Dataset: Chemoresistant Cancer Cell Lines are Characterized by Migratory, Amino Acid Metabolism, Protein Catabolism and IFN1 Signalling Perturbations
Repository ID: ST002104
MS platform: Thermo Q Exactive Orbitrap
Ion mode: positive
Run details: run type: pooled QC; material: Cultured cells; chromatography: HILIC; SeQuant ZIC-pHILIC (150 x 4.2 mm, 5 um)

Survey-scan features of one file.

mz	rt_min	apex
180.087	14.52	1.6e6
204.022	14.52	1.3e6
391.101	14.52	1.0e6
170.093	14.54	1.8e6
460.010	14.54	1.7e6
243.970	14.54	1.6e6
157.074	14.54	1.6e6
125.076	14.54	1.6e6
130.064	14.54	1.4e6
402.952	14.54	1.4e6
263.008	14.54	1.3e6
363.027	14.54	1.3e6
420.987	14.54	1.2e6
329.950	14.54	1.1e6
519.966	14.54	8.6e5
315.143	14.55	4.7e6
279.946	14.55	3.8e6
142.048	14.55	2.4e6
305.069	14.55	2.3e6
396.018	14.55	1.8e6
573.035	14.55	1.8e6
308.868	14.55	1.3e6
303.926	14.55	1.1e6
455.819	14.55	9.7e5
397.860	14.57	1.4e6
630.993	14.57	9.2e5
575.929	14.57	9.2e5
236.073	14.57	8.4e5
453.976	14.57	8.3e5
121.063	14.57	7.6e5
281.944	14.58	2.8e6
223.985	14.58	2.7e6
339.902	14.58	2.3e6
301.928	14.58	1.9e6
361.183	14.58	1.0e6
337.905	14.60	2.4e6
515.076	14.60	2.3e6
213.098	14.60	2.1e6
312.132	14.60	2.0e6
214.091	14.60	1.3e6
347.095	14.60	9.9e5
577.925	14.60	9.7e5
612.057	14.60	8.7e5
489.954	14.61	4.3e6
184.004	14.61	2.7e6
179.049	14.61	2.5e6
549.909	14.61	2.1e6
470.143	14.61	1.7e6
235.080	14.61	1.6e6
252.078	14.63	2.9e6
229.118	14.63	2.0e6
174.011	14.63	1.9e6
513.140	14.63	1.5e6
388.808	14.63	1.4e6
376.033	14.63	8.6e5
491.951	14.64	3.4e6
609.863	14.64	1.4e6
185.345	14.64	1.4e6
491.156	14.64	1.3e6
330.850	14.64	1.3e6
557.102	14.64	1.3e6
182.894	14.64	1.1e6
297.941	14.64	8.6e5
457.816	14.64	8.4e5
132.102	14.66	4.5e6
231.970	14.66	2.1e6
367.850	14.66	1.8e6
343.954	14.66	1.7e6
307.894	14.66	1.6e6
450.809	14.66	1.1e6
412.835	14.66	1.1e6
665.826	14.66	9.1e5
98.984	14.67	3.4e6
389.121	14.67	2.2e6
194.102	14.67	2.0e6
249.936	14.67	2.0e6
222.889	14.67	1.4e6
345.951	14.67	1.2e6
372.040	14.67	9.1e5
395.215	14.69	3.6e6
547.912	14.69	2.3e6
607.867	14.69	1.7e6
605.871	14.69	1.4e6
268.030	14.69	1.2e6
289.929	14.69	9.4e5
228.037	14.70	4.7e6
285.995	14.70	4.4e6
191.977	14.70	3.8e6
146.982	14.70	3.8e6
193.975	14.70	1.6e6
365.853	14.70	1.4e6
251.933	14.70	1.2e6
520.866	14.70	1.2e6
91.058	14.72	3.1e6
184.110	14.72	2.6e6
184.114	14.72	2.4e6
266.011	14.72	2.1e6
321.971	14.72	1.7e6
309.892	14.72	1.5e6
425.808	14.72	1.2e6
366.826	14.72	1.1e6
184.144	14.73	3.9e6
94.062	14.73	2.0e6
401.913	14.73	1.8e6
427.806	14.73	1.4e6
403.910	14.73	1.4e6
344.818	14.73	1.3e6
308.868	14.73	9.3e5
98.984	14.75	4.7e6
364.782	14.75	1.2e6
482.745	14.75	1.1e6
386.811	14.75	8.9e5
86.096	14.76	3.0e6
379.930	14.76	2.4e6
154.100	14.76	1.7e6
381.927	14.76	1.6e6
338.806	14.76	1.1e6
519.828	14.76	1.0e6
329.158	14.76	8.9e5
544.894	14.76	8.2e5
262.051	14.78	3.8e6
287.993	14.78	1.3e6
194.118	14.78	1.2e6
458.716	14.78	1.0e6
436.688	14.78	1.0e6
374.236	14.78	9.5e5
672.711	14.78	8.6e5
267.098	14.79	2.2e6
171.113	14.79	1.2e6
508.769	14.79	1.1e6
242.077	14.81	4.6e6
104.107	14.81	1.1e6
448.812	14.81	1.1e6
184.006	14.82	3.0e6
766.615	14.82	9.4e5
518.869	14.82	7.9e5
198.098	14.84	4.0e6
612.756	14.84	2.0e6
546.614	14.84	1.6e6
495.847	14.84	1.1e6
761.657	14.84	1.1e6
456.721	14.84	1.0e6
762.618	14.85	2.0e6
86.096	14.85	1.9e6
548.611	14.85	1.8e6
759.660	14.85	1.6e6
750.710	14.85	1.6e6
760.622	14.85	1.3e6
768.536	14.85	8.1e5
202.857	14.85	7.6e5
434.887	14.87	2.6e6
610.759	14.87	2.2e6
670.715	14.87	2.0e6
180.087	14.87	1.9e6
755.665	14.87	1.8e6
775.487	14.87	1.6e6
190.118	14.87	1.0e6
498.837	14.88	1.6e6
770.533	14.88	1.5e6
754.702	14.88	1.3e6
235.080	14.88	9.9e5
771.567	14.88	9.1e5
757.663	14.90	1.7e6
550.804	14.90	1.6e6
147.060	14.90	1.6e6
752.706	14.90	1.5e6
319.973	14.90	1.5e6
222.972	14.90	1.4e6
214.091	14.90	1.3e6
745.756	14.90	1.3e6
614.752	14.90	1.2e6
776.523	14.90	1.1e6
758.624	14.90	9.3e5
744.794	14.90	7.7e5
436.884	14.92	3.5e6
322.964	14.92	1.8e6
668.717	14.92	1.6e6
486.658	14.92	1.3e6
556.795	14.92	1.2e6
492.846	14.93	4.3e6
496.840	14.93	4.3e6
381.103	14.93	4.2e6
147.121	14.93	2.3e6
263.008	14.93	1.9e6
368.910	14.93	1.8e6
556.992	14.93	1.3e6
614.949	14.93	1.2e6
279.686	14.93	8.9e5
352.124	14.95	1.5e6
130.087	14.95	1.3e6
501.030	14.95	1.3e6
558.988	14.95	1.2e6
779.482	14.95	1.2e6
618.942	14.95	1.0e6
402.952	14.95	1.0e6
123.056	14.95	9.6e5
674.904	14.95	9.2e5
147.060	14.96	5.2e6
380.922	14.96	3.2e6
422.875	14.96	2.8e6
